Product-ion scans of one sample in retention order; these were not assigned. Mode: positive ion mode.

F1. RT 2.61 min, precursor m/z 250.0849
207.0949,1000  205.9981,610  232.1874,363  193.1368,313  176.2077,176  205.0668,124  165.1435,107  232.9655,100  208.0876,96  214.2024,73  129.1228,69  162.0512,67  161.0625,57  222.1610,55  124.9954,54  223.0669,53  179.0192,52  127.0683,45  152.1514,44  154.1322,24  124.0808,21  108.0625,16

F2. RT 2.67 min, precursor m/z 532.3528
375.1707,1000  431.2331,815  487.2955,299  532.3530,57  319.1084,46

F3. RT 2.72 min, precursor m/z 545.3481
527.2465,1000  500.2744,811  482.3505,497  528.3876,363  464.2510,257  447.2986,251  501.1733,146  420.5024,123  403.1706,122  510.3589,115  513.2853,112  378.2482,106  473.9603,103  308.2818,101  481.3062,97  502.0422,96  459.7239,91  529.0132,85  373.1530,83  446.4285,80  489.1942,77  457.2297,76  363.6589,74  519.9675,71  521.4426,69  325.1991,68  416.1879,66  336.3684,65  503.4167,60  296.3119,58  483.2515,57  388.2289,57  499.2049,57  250.1446,56  463.3111,56  396.1568,54

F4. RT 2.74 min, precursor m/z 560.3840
487.2946,1000  515.3850,374  497.3866,367  542.3236,258  479.3974,151  431.2977,122  543.4031,116  435.4793,62  480.0650,45  403.2856,42  514.6601,39  417.1738,37  488.2454,36  421.3698,36  361.2900,36  430.2913,35  437.4073,35  524.4341,32  517.5009,31  523.8218,30  273.1847,30  500.4098,28  388.2880,28  550.8592,27  485.7890,25  528.3078,25  323.2787,25  473.3802,25  518.3705,25  257.1978,24  382.4099,24  510.8401,24  532.6449,23  496.1425,22  502.3195,22  525.3776,22

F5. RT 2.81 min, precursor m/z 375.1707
319.1085,1000  375.1710,515  263.0458,505

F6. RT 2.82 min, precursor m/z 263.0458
245.0655,1000  246.0705,193  227.1487,139  113.1289,72  195.0995,71  227.9886,71  136.9324,65  217.1357,55  219.1409,55  183.1573,46  204.0614,44  175.2158,41  202.9851,40  145.0443,30  127.0999,29  91.1200,27  220.2705,27  173.1339,26  208.0429,23  150.1048,21  187.2372,21  221.2412,20  199.0222,19  190.9393,17  207.1573,17  109.1127,12

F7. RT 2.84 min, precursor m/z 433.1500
377.1067,1000  320.9963,347  279.0821,258  335.1436,172  376.1755,140  244.9511,120  215.1282,95  223.0125,88  375.1658,36  377.9803,32  415.2431,26  271.2430,26  226.9903,24  159.0671,23  322.9497,19  147.0698,17  187.0838,17  416.2522,11  424.8958,11  224.9507,11  205.1299,10

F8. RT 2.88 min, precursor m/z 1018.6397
478.3883,1000  500.3745,917  973.3096,757  996.5747,649  975.6172,644  1000.4270,536  882.5812,514  962.7053,502  963.9463,456  516.1256,426  986.6615,406  697.3019,374  976.4387,361  535.5661,340  499.1583,330  934.3124,327  432.3604,292  718.5438,287  895.4961,247  955.9003,246  893.6382,245  505.0957,243  639.3908,241  974.6084,237  886.5632,233  533.1295,230  678.7345,228  848.1484,226  958.6394,216  813.3981,196  707.5372,189  1001.7230,155  493.3877,148  916.6941,142  957.9189,128  433.7292,127

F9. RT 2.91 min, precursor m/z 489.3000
377.1765,1000  376.1734,610  320.1111,282  321.1138,251  375.1692,139  433.2397,78  319.1080,63  264.0499,25  155.0102,25  265.0504,21  391.2157,20  220.2811,19  378.7782,18  378.2903,17  302.8413,16  122.9005,16  153.0272,15  161.1996,15  140.9600,15  360.9123,15  121.1065,13

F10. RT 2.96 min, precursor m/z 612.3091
375.1707,1000  431.2331,525  487.2953,103  319.1083,58  126.0215,37  357.0655,13

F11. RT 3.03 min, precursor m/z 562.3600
487.3677,1000  544.3344,955  499.3546,559  517.3619,447  545.3369,341  553.7740,291  518.4185,172  505.9105,169  431.4865,149  502.4522,147  488.4799,140  535.5665,136  489.2893,126  419.3362,112  527.8627,99  157.0081,90  130.9998,90  554.7712,89  421.1475,80  341.3114,79  481.2522,78  459.9108,75  385.3790,73  480.1948,70  389.0470,68  514.2629,67  432.4304,63  482.2416,62  473.3018,62  520.2048,61  285.2104,59  474.3269,58  401.0584,58  501.7906,56  464.3373,56  527.0029,54

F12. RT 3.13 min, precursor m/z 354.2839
103.0288,1000  175.0377,730  337.1635,350  336.1201,99  309.1955,35  318.2412,17  319.2014,11  267.0744,11

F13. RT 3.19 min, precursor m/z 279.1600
204.9883,1000  261.1031,269  148.9604,208  243.1324,62  221.1219,36  251.1879,30  200.9909,30  223.1377,29  235.1851,25  215.0647,23  205.8643,21  262.0530,21  237.1276,19  219.0950,17  167.0370,16  203.1357,15  233.1508,15  151.0827,14  196.9963,12  195.0527,12  123.0434,12  247.0860,12  181.0196,12  183.0488,11

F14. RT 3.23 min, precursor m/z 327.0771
250.9724,1000  133.0550,130  174.9644,109  309.1965,95  177.0744,73  221.1292,46  89.0919,38  239.0888,37  253.2066,23  310.1266,20  308.2287,20  281.1262,20  283.2376,19  291.2566,19  227.1583,17  267.1656,15  284.1347,12  285.2532,10  265.2110,10

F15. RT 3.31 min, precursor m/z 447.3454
431.0868,1000  141.0606,617  289.2332,603  307.1500,470  365.0150,449  429.3127,328  430.1925,218  439.2687,172  317.1557,152  387.1976,137  299.0302,99  315.1888,73  283.1166,71  149.0778,62  343.0551,61  402.3291,61  376.3609,60  167.0518,58  412.1539,52  366.2003,45  300.1367,43  322.1994,39  269.0391,38  401.4462,37  374.1298,36  340.9093,35  311.2997,34  385.1645,33  415.2258,33  389.1990,32  400.1668,32  431.9827,31  347.2999,31  416.8322,30  359.1982,29  391.3865,28

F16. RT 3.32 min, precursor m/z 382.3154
295.0500,1000  185.0971,481  128.9528,353  169.9849,291  308.0811,138  103.0749,123  323.1054,108  338.1878,106  132.0293,93  144.9264,71  299.9670,60  316.9780,50  323.0418,49  279.1144,41  185.9579,34  218.0790,31  217.8897,30  250.8193,30  261.8699,28  178.2071,28  370.3521,27  282.2265,27  232.0035,26  106.1367,25  278.8358,25  120.0685,25  366.1270,25  167.8884,24

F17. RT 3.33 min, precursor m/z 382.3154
295.0204,1000  301.0469,848  338.1658,546  300.0956,322  323.0720,242  364.1729,188  218.9250,150  284.9909,143  365.2651,132  103.0823,132  337.1957,130  317.0219,122  257.0718,105  296.0055,83  321.9490,83  247.0331,76  316.0048,72  339.0585,62  352.7934,62  284.1532,50  261.0804,50  306.1690,47  311.1204,44  175.1309,43  350.1334,39  303.0376,35  332.7585,34  250.0430,33  346.2576,28  298.9287,26  373.2081,26  212.2391,21  279.1837,21  247.8935,18  239.1627,18  368.0907,18

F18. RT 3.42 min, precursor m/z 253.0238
212.8414,1000  209.0242,211  196.8669,169  104.9920,133  94.9294,93  207.0082,58  95.0855,38  197.1152,38  109.1010,30  163.0195,28  97.1008,27  98.9837,23  178.8719,22  161.1310,19  132.9867,15  143.0074,15  138.1017,14

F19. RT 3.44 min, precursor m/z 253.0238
235.1823,1000  209.0254,329  197.1472,298  217.1711,277  207.2310,259  193.0843,151  210.1213,121  151.1420,106  137.0844,89  171.0036,76  195.1237,73  177.0723,70  212.8507,50  222.9828,46  187.0044,44  105.1027,43  175.0488,41  133.1685,41  123.1085,39  236.1404,38  99.1046,38  111.0881,37  161.0834,37  211.0910,33  141.0613,33  211.9471,29  153.1105,27  165.1331,25  176.0265,23  217.9141,20  221.0262,18  139.9632,17  216.1696,15  129.0242,14  83.0808,14  135.1061,13

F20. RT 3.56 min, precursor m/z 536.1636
299.0608,1000  281.0502,696  149.0443,556  415.0352,428  344.9751,251  359.0273,169  221.0835,122  167.0548,120  223.0626,108  341.0172,86  239.0940,58  326.9641,50  476.8708,45  225.0423,35  494.8813,27  147.0650,27  355.0703,27  503.1057,21  297.0820,17  283.0297,14

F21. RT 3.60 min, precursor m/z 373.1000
287.0056,1000  357.0660,727  285.0086,256  286.0081,173  268.9949,99  301.0566,76  341.0357,37  149.0437,36  270.9750,35  283.0454,28  267.9965,23  224.9224,17  280.3261,16  151.0412,15  218.7993,14  275.7726,14  107.9409,13

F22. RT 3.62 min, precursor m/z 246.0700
203.0316,1000  246.0737,659  186.0529,148  201.0161,89  158.0217,73  159.0419,10

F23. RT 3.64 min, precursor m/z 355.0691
286.0087,1000  285.0086,461  267.9985,136  266.9976,66  269.9768,55  355.0688,46  340.0380,35  268.9765,18

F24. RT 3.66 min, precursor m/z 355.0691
267.9429,1000  266.9262,425  311.1806,319  339.3074,103  296.0638,100  268.8322,90  338.2655,85  312.0490,60  340.0120,57  347.3829,45  227.0293,45  293.2289,43  274.0218,38  286.0710,37  299.1476,35  297.0276,34  270.0390,33  177.1005,29  314.8848,28  246.0139,25  265.1478,24  255.0492,23  240.2466,22  287.0801,22  266.0056,21  281.1939,21  271.0627,19  298.0354,18  180.9864,16  310.2785,15  320.1088,15  171.1210,14  162.0541,13  226.0547,12  285.0486,11  282.2552,11

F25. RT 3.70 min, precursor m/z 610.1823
355.0682,1000  285.0082,292  221.0832,260  299.0604,205  149.0441,164  239.0936,133  281.0498,128  400.9824,109  415.0344,89  418.9931,66  344.9748,56  266.9974,30  167.0544,28  225.0421,28  339.0352,16  359.0274,14  133.0857,13  373.0768,12  268.9785,12  489.0501,10  326.9611,10

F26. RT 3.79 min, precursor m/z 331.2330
185.1004,1000  199.1377,249  256.2103,127  187.1289,100  274.1500,98  288.2064,44  253.0428,33  110.1245,15  255.0387,14  287.2700,14  313.2737,12  299.2188,12

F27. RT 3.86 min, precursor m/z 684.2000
359.0270,1000  355.0682,558  341.0164,533  221.0833,312  149.0443,288  225.0419,282  429.0873,271  285.0083,205  239.0938,176  299.0613,151  281.0491,105  418.9934,77  400.9855,75  223.0620,46  167.0546,45  415.0358,42  295.1072,36  475.0026,34  91.0895,23  165.1863,23  595.9998,22  224.7977,22  563.0836,20  125.9979,20  478.3250,19  509.1800,19

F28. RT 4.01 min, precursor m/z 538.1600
301.0574,1000  149.0443,919  299.0602,774  417.0324,730  283.0472,607  281.0499,587  300.0606,390  282.0501,287  346.9725,219  151.0406,215  361.0241,193  221.0833,165  167.0548,145  223.0640,118  344.9768,115  150.0432,108  416.0353,96  343.0135,96  239.0951,82  359.0247,69  225.0548,67  169.0521,67  345.9732,64  415.0342,63  328.9669,62  341.0147,54  342.0195,49  505.1049,46  360.0281,40  311.6732,33  100.0214,28  256.0873,27  440.4576,27  392.2617,26

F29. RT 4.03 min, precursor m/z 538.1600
521.1423,1000  505.1339,350  282.9884,116  281.0163,99  520.1831,58  281.9643,43  433.2527,20  504.1029,19  521.9984,19

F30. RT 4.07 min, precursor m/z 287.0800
177.0502,1000  269.1826,401  270.2047,141  255.1466,112  213.1910,65  225.0833,54  227.0692,46  222.9886,37  245.1672,36  217.2214,32  251.1861,30  181.0532,29  205.0213,27  256.2649,27  175.1251,27  227.7902,26  168.9859,25  257.0732,25  184.1949,23  240.2261,22  231.0836,22  201.1651,22  224.2171,22  183.0931,21  127.9669,21  199.1234,19  240.9313,18  219.1275,18  124.0334,16  257.7608,15  215.1740,14  125.9122,14  251.8632,14  167.0992,13  205.7862,13  171.0961,13

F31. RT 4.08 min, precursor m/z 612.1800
357.0661,1000  355.0685,622  356.0692,389  221.0835,320  285.0081,266  149.0443,226  287.0063,211  299.0607,169  239.0935,150  281.0501,149  301.0568,147  223.0801,126  402.9807,125  286.0080,108  417.0334,102  222.0833,96  420.9941,92  283.0461,92  241.0898,71  300.0615,66  346.9751,65  401.9818,62  282.0502,52  400.9867,40  344.9767,38  167.0536,37  151.0407,36  262.2658,36  240.0944,35  435.4777,34  343.9164,34  446.1457,34  225.0407,34  335.0600,32  210.0637,31  310.3115,30

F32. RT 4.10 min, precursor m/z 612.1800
357.0436,1000  355.0595,589  356.0389,327  594.2501,114  579.1949,106  357.7673,67  283.1794,49  549.2234,48  595.2019,42  427.4037,41  281.0046,38  449.8564,38  221.0743,35  371.1387,34  417.1563,31  373.2003,29  223.1236,25  567.4656,21  556.6661,20  268.0491,18  576.1752,16  221.9648,15  514.4558,15  282.0349,13  267.0518,13  491.0903,12  287.0923,11  537.9009,11  528.5282,11  343.2061,10

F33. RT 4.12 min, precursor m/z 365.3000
174.1042,1000  347.2778,142  320.1273,117  321.0981,41  232.2222,35  156.1635,27  248.0215,17  248.9981,16  319.3902,12  348.3307,12  192.2341,11  329.3937,11

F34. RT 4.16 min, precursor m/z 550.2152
221.0834,1000  239.0936,450  225.0419,430  149.0444,389  299.0616,260  295.1020,231  281.0495,126  369.1222,95  167.0556,81  511.5923,52  313.1077,49  474.2585,48  116.0010,46  186.8237,45  205.8718,44  95.9583,42  441.2930,38

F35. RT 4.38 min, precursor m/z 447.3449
431.0851,1000  289.1884,356  141.0834,212  307.1367,198  429.1597,73  85.1023,68  99.1098,68  343.0465,43  384.1647,41  430.0312,29  432.0846,29  411.3095,20  148.9318,19  349.2177,18  287.9665,18  401.3619,13  319.2557,11  404.1878,11  366.2550,10  328.3112,10

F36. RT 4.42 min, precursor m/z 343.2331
201.1326,1000  325.2529,183  199.1425,162  243.2202,148  240.2762,143  298.1586,139  231.1369,97  326.1317,61  286.1328,43  159.0411,41  299.1208,37  119.0442,31  277.1975,26  197.0718,26  210.9833,25  327.0055,25  269.2191,24  242.1490,23  207.1266,22  155.0916,19  284.0989,18  116.1505,16  185.0953,16  268.1459,15  202.0432,14  311.3076,13  223.2546,11  173.2240,11  255.1149,11  270.1686,10  259.1628,10

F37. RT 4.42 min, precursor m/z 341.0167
341.0165,1000  324.9855,328  95.0854,37  139.1393,35  133.0683,25  232.1131,23  143.8256,21

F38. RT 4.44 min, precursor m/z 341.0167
323.2727,1000  305.2917,387  295.2978,334  325.0525,308  324.2610,257  281.2496,195  298.8513,169  285.3119,146  309.0272,135  296.3558,133  283.0345,130  326.1212,121  253.2534,95  293.0002,88  189.1629,68  259.2748,67  129.0801,65  313.2948,65  200.8456,63  239.2068,54  225.0958,53  262.2073,53  209.1162,47  199.1254,47  247.3132,46  308.2921,44  261.0105,43  237.0938,43  175.1701,43  74.0934,42  303.2379,40  191.1465,40  207.0979,40  266.3180,38  73.1005,36  278.2830,35

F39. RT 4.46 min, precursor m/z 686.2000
431.1279,1000  429.1161,368  430.1217,309  355.1456,165  357.1374,154  343.0355,148  356.0972,98  371.1759,76  342.0881,69  447.3302,57  668.5740,56  667.7894,47  341.0984,43  587.7037,34  491.2978,32  623.2673,30  669.3097,29  588.5033,29  605.4172,29  599.5453,27  409.3534,26  501.6625,25  628.3076,25  415.4029,19  432.2102,18  598.9035,18  283.2059,18  641.6730,17  601.1183,17  643.5770,17  223.1093,16  565.3478,15  266.8675,15  207.2214,15  417.2346,13  556.3134,13

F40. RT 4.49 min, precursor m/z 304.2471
287.2376,1000  286.2407,643  258.9648,471  241.1969,355  113.1369,346  233.0822,303  260.0916,254  268.8696,205  244.1515,192  242.9635,185  156.8550,158  258.1858,138  231.1483,135  229.2724,119  223.2461,118  241.9525,102  215.1115,101  164.8642,91  232.1813,90  219.0738,85  194.2079,82  276.0676,81  203.0520,73  245.2245,67  263.0298,65  273.1533,62  213.0946,60  287.9629,56  164.0316,51  163.0111,46  139.1658,44  189.1982,41  246.1675,38  183.2372,33  261.0165,32  174.0995,31

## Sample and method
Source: Mus musculus
Mass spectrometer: LTQ Orbitrap Velos
Time: 4 days
Treatment: mock infection (PBS)
Method: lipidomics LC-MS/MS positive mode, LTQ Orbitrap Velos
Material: lung
Data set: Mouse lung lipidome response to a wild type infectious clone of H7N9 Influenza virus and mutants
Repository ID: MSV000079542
